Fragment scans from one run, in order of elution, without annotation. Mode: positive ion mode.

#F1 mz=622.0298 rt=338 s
622.0276 999
364.1300 145
185.1260 138
256.0187 138
547.2051 134
491.2852 127
267.0524 126
567.1151 123
507.2493 120
620.3901 120
478.9165 119
235.1761 117
591.4244 117
508.8898 113
588.2990 105
300.1996 102
463.1164 93
524.3539 91
545.4679 90
309.1817 89
586.3724 86
576.3582 81
291.1865 76
421.1536 76
480.9916 75
601.0361 75
359.0104 71
511.2162 71
559.5457 71
354.1687 70
379.2079 70
233.1572 68
589.3413 68
585.2090 65
517.0457 63
529.0250 60

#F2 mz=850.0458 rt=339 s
807.9991 999
561.1382 156
809.0111 154
355.0790 90
847.1732 55

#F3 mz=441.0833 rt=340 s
379.0351 999
361.0227 457
343.0134 398
325.0033 369
362.0333 219
233.0272 166
344.0146 150
381.0416 141
326.0211 128
349.0286 127
189.1261 124
345.1854 115
356.9975 115
364.0740 111
329.2445 110
379.1692 109
373.1166 105
215.1744 100
331.0042 97
345.2429 93
366.0217 86
380.0418 82
408.0193 81
383.2934 79
407.3191 79
311.1168 76
187.1489 74
423.1740 74
351.2698 72
228.1093 69
338.2996 68
421.0369 68
403.0353 64
218.1126 54
352.1880 54
386.0151 51

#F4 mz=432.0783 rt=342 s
379.0340 999
361.0214 409
343.0135 315
362.0320 172
325.0110 162
429.2594 136
336.9969 82
348.0024 81
280.9812 74
393.1552 68
407.0692 68
275.1594 67
349.0197 67
378.0220 67
337.2239 66
309.1699 66
371.2645 63
239.1424 61
283.0145 61
344.0439 60
361.2772 60
295.9952 60
331.0241 60
369.0380 58
376.1280 58
382.0329 56
219.1432 55
242.1068 53
381.0479 53
313.1870 53
331.1690 53
345.0127 52
360.2364 52
372.1798 50
229.1152 49
364.1515 49

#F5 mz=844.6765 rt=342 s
561.1382 999
355.0769 460
562.1451 228
539.1462 106
803.1167 106
501.1150 97
229.0579 91
459.0944 89
502.1209 88
807.9966 67
287.0575 57
563.1395 55
841.3441 49
787.1513 49
520.4933 45
553.5629 45
222.1205 44
747.6787 43
806.0287 41
727.2532 40
840.5272 40

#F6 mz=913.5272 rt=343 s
425.3380 999
437.3408 593
589.4213 388
426.3401 359
590.4242 214
438.3373 163
571.4117 129
408.3116 87
572.3904 73
420.3183 62
413.1507 56
427.3463 49
444.3500 45
209.0919 44
625.3921 43
385.1752 42
762.2930 40

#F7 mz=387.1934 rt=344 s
175.0155 999
331.1314 763
275.0694 485
231.0796 272
227.0469 165
332.1364 149
276.0686 65
176.0182 47

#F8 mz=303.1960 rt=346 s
257.1890 999
303.1971 729
258.1923 325
239.1830 247
199.1504 209
197.0462 185
183.1203 182
242.1714 182
203.1480 158
189.1265 148
167.0942 133
207.1040 116
247.1055 115
182.0514 113
185.1328 107
205.1522 106
186.1432 101
199.1077 101
243.1660 100
223.0792 99
213.1360 95
301.1214 95
169.1006 93
175.1189 91
196.1190 91
181.7919 87
197.1335 84
214.1364 84
266.1293 84
214.1659 81
201.1280 79
215.1814 79
265.1337 76
187.1172 72
301.1000 72
240.1843 70

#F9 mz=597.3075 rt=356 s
337.2735 999
471.0542 222
175.1492 215
183.1029 188
230.1157 165
274.1035 164
568.1290 159
430.2591 154
242.9397 152
454.9839 149
462.8682 147
561.3215 144
381.1841 142
285.1652 138
313.1189 134
539.3242 133
534.3054 131
597.3142 130
262.2272 128
501.1054 126
290.0980 121
338.2714 121
502.4082 121
335.1342 120
523.0261 118
395.2251 115
301.0786 110
470.1427 110
338.3021 108
390.2688 107
409.3099 105
475.2608 100
595.3216 96
209.0066 91
503.0614 91
547.0812 91

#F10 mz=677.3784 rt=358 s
261.2212 999
535.4672 372
279.2276 270
335.2622 248
243.2197 230
536.4710 228
317.2453 213
262.2209 197
236.0121 180
247.1320 180
204.0860 179
297.0361 171
519.2954 171
219.1320 166
354.2549 160
356.9023 159
338.8461 155
350.1457 148
212.1064 146
566.1785 142
677.3728 140
595.0624 139
174.1301 133
262.2448 133
617.0427 133
579.5225 131
481.0353 129
577.0960 129
246.2262 118
460.1162 118
353.2961 115
269.1932 113
336.1991 113
413.1987 113
285.1783 111
422.1829 109

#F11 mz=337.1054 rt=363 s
337.1075 999
263.2086 149
267.0537 143
274.2269 138
223.0348 135
211.1298 121
247.0824 121
237.0226 120
273.1415 118
237.0862 117
277.2314 112
324.2179 109
285.1872 103
209.0547 95
255.1998 95
301.1490 94
284.2050 88
319.1905 79
224.1274 74
257.8631 71
267.9572 70
293.1273 67
255.1052 65
304.8795 65
322.2108 58
324.0136 50
325.0525 39

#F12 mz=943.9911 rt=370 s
943.9864 999
707.4543 213
813.1743 204
395.4822 200
729.4494 193
856.5583 175
534.4056 171
409.2045 162
439.1892 157
211.1462 155
722.6220 151
822.9348 151
321.1837 142
480.9881 142
720.5717 142
753.3754 142
703.0392 140
911.3170 139
382.8790 131
732.0178 129
700.6295 128
923.4331 128
559.2815 126
614.8995 124
667.0910 122
749.1196 122
777.0831 122
437.1941 120
531.2581 120
908.9798 120
846.2193 118
835.2162 117
848.3868 117
718.2394 115
498.3713 113
571.3336 113

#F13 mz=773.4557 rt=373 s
773.4554 999
603.5403 119
610.3969 85
604.5613 66
605.5345 59
339.2876 54
350.2147 48
611.4289 46
771.4889 44
293.2086 44
751.5517 43
345.1102 43
754.3885 43
645.3367 42
635.5897 41
389.2636 41
609.3943 40
771.4206 40
454.1712 39
387.2178 38
316.1897 37
179.0854 35
212.1562 35
518.1960 35
278.1372 34
397.2220 34
348.0537 33
425.3321 33
195.0023 33
565.2874 33
285.1136 32
238.1198 32
484.2500 32
527.2412 32
223.1556 31
703.0170 31

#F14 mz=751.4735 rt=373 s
425.3354 999
437.3368 489
426.3343 402
408.3092 320
443.3589 261
589.4337 253
572.3851 197
711.9716 181
438.3549 166
308.2926 165
420.3158 165
291.2655 155
563.5060 154
193.1952 142
267.1284 131
577.5314 126
380.3096 125
280.2726 115
612.2118 115
507.6805 113
258.0888 112
575.4968 112
283.1110 111
293.2510 106
492.9347 103
408.6606 101
496.0087 98
506.7301 98
578.5217 97
251.0909 96
425.3790 96
677.4047 95
209.1141 94
590.4183 94
590.8472 92
679.2411 90

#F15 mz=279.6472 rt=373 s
184.0762 999
240.0969 902
217.1575 374
241.2072 298
262.1008 265
219.0630 245
215.1112 242
242.7410 233
239.0907 212
234.1333 203
181.0257 200
228.9820 192
254.9995 189
221.0861 186
241.1028 180
220.8555 171
244.8545 156
220.9325 103

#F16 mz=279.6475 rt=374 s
166.0637 999
249.1049 900
175.1542 864
224.9147 737
239.0908 694
181.0252 623
196.0569 581
249.1468 545
223.0569 524
228.9845 517
197.0831 510
183.1606 489
184.0684 482
231.1476 468
217.1636 418
202.8946 376
204.1054 369
268.1280 361
207.2209 347
248.9859 248

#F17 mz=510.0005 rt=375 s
424.4874 999
189.0642 731
413.2927 606
228.1720 541
179.1107 523
277.2121 518
507.3071 511
474.3295 505
432.4647 500
334.2125 494
339.9735 446
295.1687 410
313.1182 410
457.1029 404
304.0251 399
285.1497 387
326.9910 387
436.8263 387
341.1087 380
229.1468 369
313.2060 357
291.1571 351
458.2861 351
231.0616 345
414.1961 285
433.9619 285
377.4642 274
426.8979 274

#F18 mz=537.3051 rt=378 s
537.3032 999
308.2592 75
535.3108 75
393.2737 44
285.2573 43
387.1260 43
262.8572 41
310.2030 40
362.1831 40
502.3295 39
473.1946 38
340.2961 37
489.3533 37
299.1251 36
338.1062 36
453.2458 36
317.1270 35
409.1672 33
298.2819 33
499.3531 33
309.2609 32
490.4039 32
441.1073 31
290.8946 28
405.1516 27
494.2973 26
316.1656 26
475.2009 24
393.1749 24
458.2272 23
360.7874 22
445.1523 20
436.2889 16
179.0626 14
532.2662 13

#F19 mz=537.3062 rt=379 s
537.3090 999
519.2978 120
500.3475 109
262.1339 105
519.2082 100
266.1458 90
439.9049 90
223.0445 89
465.2064 89
289.1626 85
480.4484 85
433.2741 84
476.2528 84
309.0783 82
337.2086 77
293.1763 76
343.0682 74
315.1548 71
337.2663 71
517.3490 71
450.2368 70
324.0339 69
424.2904 69
461.1969 69
438.1482 67
280.1540 66
308.2558 66
402.0432 66
535.2678 66
319.1827 64
320.2295 63
415.2218 61
341.0587 56
446.1355 55
499.3046 55
380.9449 54

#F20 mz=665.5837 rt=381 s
523.4757 999
352.2806 916
369.3158 790
333.2911 450
663.3923 429
411.3560 422
351.3104 391
403.2743 367
339.2900 347
452.2282 347
195.1454 343
617.3934 340
211.2133 333
219.2157 333
285.0977 309
551.3046 309
369.1805 299
449.0321 299
280.0851 292
313.2093 292
639.1647 292
330.0018 288
483.2504 281
342.1679 278
415.2520 278
239.2410 275
540.1581 275
280.1540 268
498.3073 268
614.2274 264
237.2211 261
451.2159 261
363.2554 251
331.2159 247
479.2154 244
491.2817 244

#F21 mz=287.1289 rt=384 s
183.0679 999
191.0742 418
269.1168 330
179.0704 311
181.0503 255
270.1229 219
208.0863 198
210.1047 186
239.0748 163
209.0859 152
279.0747 145
213.1239 137
245.0728 137
252.1129 131
237.0888 124
243.0896 124
241.1275 121
257.1137 121
184.0717 116
223.1120 116
174.9797 112
287.1329 110
211.1100 97
192.0770 92
253.0912 85
181.0940 78
219.0830 62
238.1017 56

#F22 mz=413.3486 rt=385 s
413.3513 999
396.3181 466
354.3018 395
355.3079 230
310.3151 225
175.1171 214
238.9643 150
353.3149 143
258.2688 139
352.3381 129
353.2524 127
356.1410 123
328.3152 121
280.2594 115
290.0351 115
376.0842 113
394.1881 102
325.2145 101
322.3068 93
256.2599 92
169.0971 90
233.1470 90
285.1190 89
395.3351 89
394.1609 76
411.2821 69
227.0635 64
244.0947 64
339.0338 64
315.1262 61

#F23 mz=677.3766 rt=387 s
677.3787 999
535.4709 138
577.3214 130
578.3165 98
536.4708 80
515.3102 72
658.3832 53
374.0803 49
300.1715 47
675.4816 47
559.6877 46
613.2235 45
492.9790 44
335.1458 43
674.4053 41
239.0709 37
438.2006 35
532.3268 35
193.1010 33
247.1694 32
501.1039 31
238.2230 31
614.3652 31
275.2657 30
323.2332 30
589.0667 30
339.0821 29
574.7178 28
597.2879 28
463.2124 28
577.5037 28
378.3085 28
191.1136 27
531.3334 27
647.4617 27
605.0924 26

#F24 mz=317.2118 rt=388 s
317.2128 999
189.1288 490
271.2075 389
229.1613 241
215.1462 142
227.1437 124
173.1002 119
274.1650 116
200.1624 108
171.1209 94
213.1665 82
190.1496 80
203.1423 79
211.1516 78
240.0313 77
198.1398 73
210.1378 71
175.1163 70
221.1449 70
212.1561 68
289.2153 61
223.1534 60
272.2053 60
199.1470 58
276.1724 58
215.1882 57
190.0988 55
228.1410 55
253.1875 55
171.0796 54
256.2650 54
238.0877 52
254.1958 49
196.1241 47
279.1679 46
180.0921 45

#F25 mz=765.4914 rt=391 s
439.3534 999
451.3501 841
440.3578 430
577.5276 225
291.2678 207
407.3304 162
285.1248 149
189.1263 146
576.4974 138
261.1085 132
419.3187 120
501.1312 120
439.2201 117
690.8031 115
414.3018 113
425.3586 113
603.4427 110
443.3523 108
572.4100 108
391.1900 107
381.1938 102
603.3661 99
727.3503 99
417.1586 96
703.3494 96
231.1754 95
279.1710 94
660.9906 92
307.1836 89
763.4581 89
467.2230 88
547.5972 88
183.1138 86
447.1885 85
490.2282 85
493.3481 85

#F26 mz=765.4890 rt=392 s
439.3492 999
440.3567 411
577.5267 290
452.3603 248
291.2728 183
207.1008 173
451.3434 152
591.5267 149
604.4356 136
571.4188 133
318.1382 127
585.4335 123
604.5455 122
237.2151 120
444.3398 120
299.2621 113
605.4377 107
761.4934 105
253.1824 103
279.2613 103
373.9564 103
293.2670 102
411.7347 100
585.2464 98
173.0780 95
425.3471 95
455.0915 95
647.2952 94
535.4745 93
575.4899 93
441.3539 92
504.1404 92
527.3246 92
534.4523 89
567.2728 89
317.2008 86

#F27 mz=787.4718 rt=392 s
787.4700 999
624.4149 76
184.0708 65
241.0872 42
350.1545 41
255.9897 39
429.2115 38
366.1702 36
392.2840 36
461.3317 35
706.9305 33
258.1046 32
514.1979 32
556.5666 31
349.1445 31
594.2438 31
663.6533 31
575.4982 30
638.0511 30
488.1411 29
610.7266 29
691.3474 29
733.1744 29
538.3218 29
327.0438 28
543.7133 28
727.4109 28
328.1700 27
731.1392 27
759.3658 26
673.0188 26
414.1387 26
473.2320 26
570.3425 26
311.0777 25
551.2806 24

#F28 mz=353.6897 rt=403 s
353.6862 999
331.2190 308
246.1390 303
337.1812 255
348.1940 211
222.1490 199
315.1787 199
274.1504 189
259.1450 179
311.2045 155
344.1542 155
236.9578 151
263.2159 151
245.1415 147
255.0754 147
316.6645 143
243.0632 141
282.1419 137
338.2112 137
263.2451 133
323.2374 133

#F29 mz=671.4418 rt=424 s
256.1284 999
422.2662 954
266.2137 779
335.2346 516
404.2504 457
222.0884 371
187.1046 357
353.2438 336
387.2513 332
407.2025 308
238.2175 289
370.2737 283
191.0981 261
543.1904 237
289.1475 232
441.2809 232
561.2473 212
669.3950 208
413.2710 204
567.3124 204
367.2009 202
495.3829 202
379.2070 200
669.4824 200
253.1927 192
427.2411 192
593.2581 190
312.9846 188
599.2463 186
202.0861 185
288.1928 185
406.2351 185
214.1658 181
539.3438 177
482.3372 175
242.1422 173

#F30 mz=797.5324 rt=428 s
195.0022 999
603.5350 391
235.1708 285
797.5353 229
625.5242 216
328.1844 200
357.2478 184
187.1611 172
690.1742 172
726.1324 167
353.3002 150
409.1706 143
411.3075 143
456.2519 143
569.2802 140
210.9643 138
271.1726 136
279.1957 136
440.3394 136
552.1536 135
604.5328 135
297.2479 130
566.1470 128
605.5608 126
737.4740 125
738.9500 123
533.2306 121
750.4420 120
626.5391 118
677.3960 118
781.4979 118
328.0712 116
516.2858 116
606.1926 116
407.1265 115
607.4167 115

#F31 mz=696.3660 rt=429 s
696.3625 999
551.4934 469
550.4911 307
353.2633 215
552.4946 215
240.2428 206
176.9948 177
281.1259 177
366.1376 173
313.2730 170
483.3416 166
429.2498 161
575.5327 159
416.0557 156
474.2338 156
399.2412 152
413.3307 151
663.4316 147
222.1558 142
561.3637 142
366.2380 140
256.0992 139
387.2581 139
634.3845 139
340.1465 137
451.6844 133
205.1531 128
245.1331 128
630.3578 126
457.2872 125
359.0396 119
579.5284 119
680.3844 119
666.4330 118
391.3456 116
608.2999 114

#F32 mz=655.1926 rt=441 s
595.1677 999
597.1669 693
653.2978 693
653.4448 285
598.1720 264
482.3289 241
399.3692 232
397.3434 228
596.1779 220
652.4692 216
628.1498 196
367.2313 194
206.1266 192
594.2347 192
363.1823 190
265.2082 184
497.3464 184
653.6029 182
523.1755 179
597.5878 179
245.0910 173
494.3084 173
338.1409 169
635.3052 169
280.2644 167
426.2246 167
637.8687 167
339.2448 165
193.1024 160
201.1604 156
453.0093 156
613.2480 156
309.2158 154
467.3944 154
499.3803 154
652.5697 154

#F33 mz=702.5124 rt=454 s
561.4874 999
562.4866 403
563.5009 343
589.5248 220
280.2650 198
294.2795 186
603.5326 149
667.4302 131
195.1666 120
589.3721 120
305.1792 119
609.8149 119
281.2653 118
583.3638 118
670.4049 115
639.4285 108
203.1836 107
255.1242 106
300.0651 105
355.1930 103
390.1806 103
325.2851 102
383.1872 101
297.1566 100
354.2431 100
567.3709 100
465.3054 99
219.0069 97
301.2222 97
419.1660 97
561.4106 97
634.8568 97
478.3283 96
334.1364 95
668.3680 94
303.1526 93

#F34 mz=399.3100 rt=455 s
399.3091 999
355.3027 95
337.2060 94
388.9163 90
322.2064 85
351.1741 81
291.0797 78
320.2044 77
197.1313 74
242.0539 72
328.7004 70
197.7910 63
368.3510 61
296.9946 60
385.1391 60
349.0688 58
397.4867 51
338.2174 50
321.9616 25

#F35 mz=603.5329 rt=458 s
579.2604 999
547.2304 856
519.2433 368
475.2177 140
386.2435 103
269.0871 100
275.0780 97
356.1610 93
473.1943 90
446.2065 86
561.2564 86
491.2290 85
526.3160 85
487.2108 82
563.1832 81
225.0799 80
345.1323 79
472.1824 77
580.2893 77
285.2191 74
249.1451 70
233.1115 69
503.2594 68
548.2350 68
600.4163 68
448.2257 67
375.1960 65
403.3020 65
454.1784 65
479.6601 65
575.2488 65
537.3960 63
247.2423 62
377.2203 59
564.4395 59
420.2311 58

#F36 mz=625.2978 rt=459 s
625.2997 999
553.2153 520
581.3043 465
552.2762 296
622.0218 209
623.2766 203
623.2462 190
525.2249 188
579.3012 184
575.2450 167
547.2290 153
576.2234 150
263.1758 135
330.2510 125
582.3150 111
551.2677 110
529.2192 107
183.1121 106
411.3379 106
240.1962 101
341.1798 98
502.2386 95
580.3008 90
379.0389 89
594.2347 89
623.4532 88
623.3396 86
623.0211 84
352.9466 82
474.2174 81
562.3556 80
447.2021 76
590.2411 74
449.0341 73
487.2357 73
515.2018 73

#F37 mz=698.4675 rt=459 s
294.2433 999
381.2762 908
450.2983 878
231.1691 753
256.1282 736
468.3147 493
432.2853 429
312.2565 384
567.3723 373
382.2787 367
318.2110 313
561.4987 273
274.1385 271
503.3575 267
255.1329 248
295.2477 248
184.0756 230
257.1289 229
422.2994 227
363.2712 214
266.2481 210
337.2037 195
461.3458 183
535.4771 181
211.1994 175
433.2941 170
293.1608 168
305.2095 167
313.2562 166
550.3707 164
467.2969 160
353.2855 158
557.4792 154
349.1595 152
240.1077 150
273.2264 145

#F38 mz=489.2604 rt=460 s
487.3578 999
251.0589 210
429.2233 210
305.1478 208
378.1852 202
363.1761 192
382.2720 185
447.1801 183
285.2148 179
300.2781 177
266.1436 169
244.1570 157
353.2745 146
430.2153 146
419.2430 142
271.1682 140
425.3395 132
479.1969 130
247.1000 124
281.0963 115
314.2421 111
294.2863 72
329.1711 70
366.9816 68

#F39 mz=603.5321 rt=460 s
547.2298 999
579.2606 823
519.2374 471
506.2323 80
349.2176 76
603.5335 64
475.2186 61
566.3820 58
474.2069 57
441.2003 56
217.1531 53
416.2150 51
561.2429 51
551.2814 50
601.4079 50
601.3120 49
275.1884 47
546.3140 47
575.2397 47
187.1447 46
442.1678 45
337.1891 45
565.4216 44
211.0937 43
189.1314 42
531.2269 41
555.4034 41
425.3527 40

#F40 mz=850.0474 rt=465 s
807.9958 999
809.0026 229
184.0726 136
810.0005 58
236.1474 53
734.4815 52
439.6823 47
791.4207 44
549.4853 43
376.2827 42
808.0964 42

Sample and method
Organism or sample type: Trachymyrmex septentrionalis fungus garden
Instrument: maXis
Extract: dichloromethane/methanol
Method: C18 reversed phase, ESI, maXis Q-TOF
Material: fungus garden
Title: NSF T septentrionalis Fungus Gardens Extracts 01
